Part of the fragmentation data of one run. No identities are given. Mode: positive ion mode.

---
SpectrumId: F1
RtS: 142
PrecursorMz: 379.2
mz: [83.1, 96.2, 138.2, 154.1, 210.2, 242.2, 379.2]
int: [233, 400, 9121, 1423, 10000, 9092, 2316]

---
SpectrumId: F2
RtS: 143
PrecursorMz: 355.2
mz: [84.2, 108.2, 122.2, 126.2, 134.2, 138.2, 148.2, 150.1, 164.2, 176.2, 178.2, 180.2, 182.2, 194.2, 195.2, 198.2, 231.2, 249.2, 251.2, 267.2, 282.2, 295.2, 337.2, 355.2]
int: [238, 148, 274, 984, 239, 214, 1016, 605, 2141, 1342, 1976, 830, 313, 629, 130, 382, 232, 2345, 933, 298, 488, 697, 324, 10000]

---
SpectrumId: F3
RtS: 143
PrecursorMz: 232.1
mz: [70.2, 124.1, 126.2, 140.2, 198.2, 232.1]
int: [226, 346, 2588, 634, 3123, 10000]

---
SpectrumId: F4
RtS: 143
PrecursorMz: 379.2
mz: [96.2, 138.2, 154.1, 210.2, 242.2, 379.2]
int: [434, 8301, 1203, 9619, 10000, 2469]

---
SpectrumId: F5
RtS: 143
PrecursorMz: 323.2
mz: [116.1, 126.2, 136.2, 178.2, 210.1, 232.1, 251.2, 323.2]
int: [2103, 550, 573, 3167, 10000, 1227, 4878, 1804]

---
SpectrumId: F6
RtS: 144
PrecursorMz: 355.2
mz: [84.2, 108.2, 126.2, 134.2, 138.2, 148.2, 150.1, 164.2, 166.2, 176.2, 178.2, 180.1, 182.2, 194.2, 195.2, 198.2, 208.2, 231.2, 249.2, 251.2, 267.2, 295.2, 355.2]
int: [244, 103, 1178, 248, 287, 882, 604, 2091, 600, 1117, 1979, 583, 313, 621, 157, 427, 166, 250, 2169, 939, 289, 748, 10000]

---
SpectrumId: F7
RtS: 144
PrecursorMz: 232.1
mz: [126.2, 198.2, 232.1]
int: [1520, 2190, 10000]

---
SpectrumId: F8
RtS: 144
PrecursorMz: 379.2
mz: [96.2, 138.2, 154.1, 210.2, 242.2, 379.2]
int: [446, 8931, 1335, 10000, 9805, 2576]

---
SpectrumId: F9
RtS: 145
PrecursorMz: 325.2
mz: [70.2, 116.1, 126.2, 178.2, 210.1, 232.1, 251.2, 323.2]
int: [378, 1761, 215, 989, 10000, 725, 1415, 529]

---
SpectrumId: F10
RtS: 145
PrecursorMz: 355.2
mz: [84.2, 101.1, 108.2, 120.2, 122.2, 126.2, 134.2, 138.2, 148.2, 150.1, 164.2, 166.2, 176.2, 178.2, 180.1, 182.2, 194.2, 195.2, 198.2, 208.2, 231.2, 249.2, 251.2, 267.2, 295.2, 355.2]
int: [333, 211, 138, 195, 317, 1315, 333, 349, 975, 498, 2549, 583, 1138, 2313, 911, 331, 512, 138, 421, 188, 288, 1997, 1113, 303, 698, 10000]

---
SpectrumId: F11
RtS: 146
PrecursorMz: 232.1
mz: [126.2, 140.2, 145.1, 198.2, 232.1]
int: [1025, 383, 553, 1289, 10000]

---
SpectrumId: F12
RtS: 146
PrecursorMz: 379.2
mz: [96.2, 138.2, 154.1, 210.2, 242.2, 379.2]
int: [375, 7920, 1190, 9102, 10000, 3135]

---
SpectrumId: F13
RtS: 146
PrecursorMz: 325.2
mz: [70.2, 116.1, 134.2, 178.2, 210.1, 232.1, 251.2, 323.2]
int: [339, 1962, 189, 475, 10000, 800, 1013, 497]

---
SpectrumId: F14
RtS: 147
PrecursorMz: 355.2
mz: [86.1, 123.1, 126.2, 134.2, 138.2, 148.2, 164.2, 166.2, 176.2, 178.2, 180.1, 194.2, 198.2, 231.2, 249.2, 251.2, 295.2, 355.2]
int: [225, 290, 1110, 258, 404, 768, 2031, 507, 798, 1876, 624, 493, 314, 213, 1759, 1250, 596, 10000]

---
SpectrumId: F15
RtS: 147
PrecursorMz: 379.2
mz: [96.2, 138.2, 154.1, 210.2, 242.2, 379.2]
int: [449, 8442, 1581, 9292, 10000, 2493]

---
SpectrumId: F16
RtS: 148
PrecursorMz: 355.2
mz: [86.1, 123.1, 126.2, 148.2, 164.2, 176.2, 178.2, 180.2, 194.2, 198.2, 249.2, 251.2, 295.2, 355.2]
int: [179, 216, 1157, 745, 1748, 887, 2051, 790, 553, 361, 1521, 1271, 590, 10000]

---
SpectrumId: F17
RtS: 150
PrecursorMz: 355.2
mz: [84.2, 123.1, 126.2, 148.2, 151.1, 164.2, 176.2, 178.2, 180.1, 182.2, 194.2, 198.2, 249.2, 251.2, 295.2, 355.2]
int: [184, 304, 1014, 627, 368, 2146, 870, 2191, 820, 425, 349, 260, 1478, 1296, 444, 10000]

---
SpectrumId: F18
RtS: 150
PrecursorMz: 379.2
mz: [96.2, 138.2, 154.1, 210.2, 242.2, 379.2]
int: [335, 8608, 1692, 10000, 9321, 2556]

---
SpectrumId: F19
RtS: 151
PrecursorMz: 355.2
mz: [84.2, 126.2, 136.2, 148.2, 164.2, 176.2, 178.2, 180.1, 182.2, 194.2, 249.2, 251.2, 295.2, 355.2]
int: [184, 933, 254, 543, 1770, 776, 1964, 661, 345, 420, 1349, 1257, 519, 10000]

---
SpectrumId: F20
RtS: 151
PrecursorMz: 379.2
mz: [96.2, 138.2, 154.1, 210.2, 242.2, 379.2]
int: [472, 9961, 1587, 9478, 10000, 3184]

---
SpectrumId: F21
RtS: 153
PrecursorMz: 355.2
mz: [122.2, 126.2, 148.2, 164.2, 176.2, 178.2, 180.2, 194.2, 198.2, 249.2, 251.2, 295.2, 355.2]
int: [239, 1080, 675, 1862, 768, 2290, 739, 415, 326, 1465, 1467, 573, 10000]

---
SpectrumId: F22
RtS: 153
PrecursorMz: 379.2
mz: [96.2, 138.2, 154.1, 210.2, 242.2, 275.2, 379.2]
int: [538, 8477, 1155, 8120, 10000, 492, 3267]

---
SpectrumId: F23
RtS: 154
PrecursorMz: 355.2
mz: [126.2, 136.2, 148.2, 164.2, 178.2, 180.1, 194.2, 249.2, 251.2, 295.2, 355.2]
int: [1119, 405, 703, 1996, 2418, 889, 443, 1357, 1392, 405, 10000]

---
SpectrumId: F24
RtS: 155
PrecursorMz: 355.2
mz: [84.2, 123.1, 126.2, 148.2, 152.2, 164.2, 178.2, 180.1, 194.2, 198.2, 249.2, 251.2, 295.2, 337.2, 355.2]
int: [277, 374, 978, 675, 322, 2256, 2401, 792, 542, 312, 1666, 1678, 462, 566, 10000]

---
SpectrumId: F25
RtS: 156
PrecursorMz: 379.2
mz: [126.2, 138.2, 210.2, 242.2, 379.2]
int: [494, 9897, 8838, 10000, 3196]

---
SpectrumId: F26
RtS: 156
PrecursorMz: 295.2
mz: [128.1, 138.2, 152.2, 180.1, 295.2]
int: [2052, 2064, 518, 986, 10000]

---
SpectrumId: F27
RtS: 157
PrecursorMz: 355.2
mz: [126.2, 148.2, 164.2, 178.2, 180.1, 182.2, 249.2, 251.2, 254.2, 295.2, 337.2, 355.2]
int: [1113, 558, 1996, 2834, 845, 400, 1503, 1796, 304, 578, 450, 10000]

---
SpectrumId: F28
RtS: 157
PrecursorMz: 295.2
mz: [84.2, 100.2, 128.1, 138.2, 180.1, 295.2]
int: [403, 588, 2429, 2296, 1647, 10000]

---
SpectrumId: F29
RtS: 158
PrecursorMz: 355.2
mz: [84.2, 122.2, 126.2, 150.1, 164.2, 178.2, 180.2, 194.2, 249.2, 251.2, 323.2, 355.2]
int: [298, 275, 1237, 514, 2214, 2362, 580, 367, 1295, 1328, 406, 10000]

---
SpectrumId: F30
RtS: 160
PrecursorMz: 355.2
mz: [86.1, 126.2, 136.2, 148.2, 164.2, 178.2, 180.1, 231.2, 249.2, 251.2, 295.2, 355.2]
int: [292, 1167, 400, 424, 2216, 2593, 811, 292, 1384, 1764, 645, 10000]

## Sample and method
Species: Streptomyces sp.
Method: positive mode LC-MS/MS
Medium: SM10
Time: 12 days
Material: culture supernatant and cell pellet extract
Strain: SCSIO 001680 (strain 63)
Project: Streptomyces sp. SCSIO 001680 associated with nudibranch
Keywords: streptomyces metablom
